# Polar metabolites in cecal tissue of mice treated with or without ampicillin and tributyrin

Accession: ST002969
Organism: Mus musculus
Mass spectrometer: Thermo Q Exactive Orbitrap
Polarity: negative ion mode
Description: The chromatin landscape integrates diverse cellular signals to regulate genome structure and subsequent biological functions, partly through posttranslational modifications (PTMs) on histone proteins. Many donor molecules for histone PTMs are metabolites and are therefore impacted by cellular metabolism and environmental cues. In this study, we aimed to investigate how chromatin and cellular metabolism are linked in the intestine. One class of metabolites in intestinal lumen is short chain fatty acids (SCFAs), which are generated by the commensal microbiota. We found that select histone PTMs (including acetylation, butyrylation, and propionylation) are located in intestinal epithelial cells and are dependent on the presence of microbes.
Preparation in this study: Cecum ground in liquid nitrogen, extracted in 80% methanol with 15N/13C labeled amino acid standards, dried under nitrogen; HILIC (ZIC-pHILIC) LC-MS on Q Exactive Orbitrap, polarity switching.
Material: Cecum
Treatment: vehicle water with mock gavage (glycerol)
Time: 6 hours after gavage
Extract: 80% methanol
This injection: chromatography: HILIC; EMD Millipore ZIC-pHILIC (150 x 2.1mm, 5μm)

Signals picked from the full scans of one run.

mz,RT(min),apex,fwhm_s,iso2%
523.002,5.77,5.6e5,24,-
590.064,5.77,5.4e5,22,100
531.333,5.77,3.0e5,18,-
871.592,5.77,6.9e4,11,-
61.008,5.80,1.2e5,20,-
239.140,5.80,1.2e5,356,-
246.075,5.80,1.1e5,13,-
289.072,5.80,5.3e4,14,-
522.284,5.80,5.1e5,27,-
594.058,5.80,2.2e5,24,-
490.325,5.80,1.6e5,38,-
723.519,5.80,8.3e4,62,-
470.230,5.80,5.7e4,16,-
858.522,5.80,4.8e4,7,-
68.014,5.83,4.5e5,25,-
66.010,5.83,2.4e5,9,-
69.009,5.83,2.2e5,9,-
96.057,5.83,1.6e5,58,-
94.005,5.83,8.5e4,14,-
141.019,5.83,5.1e4,25,-
463.306,5.83,5.0e5,23,-
525.000,5.83,2.7e5,18,-
532.336,5.83,1.2e5,14,-
522.009,5.83,1.1e5,22,-
569.273,5.83,6.1e4,20,-
537.252,5.83,5.7e4,13,-
647.344,5.83,5.4e4,14,-
73.013,5.86,3.4e5,22,-
194.049,5.86,2.9e5,22,-
290.637,5.86,1.9e5,22,-
60.977,5.86,1.3e5,36,-
138.056,5.86,7.5e4,20,-
97.066,5.86,7.4e4,22,-
61.009,5.86,6.7e4,7,-
96.970,5.86,4.9e4,23,-
520.268,5.86,1.2e5,18,-
818.552,5.86,1.2e5,7,-
505.317,5.86,9.1e4,34,-
473.291,5.86,6.7e4,41,-
843.559,5.86,5.2e4,9,-
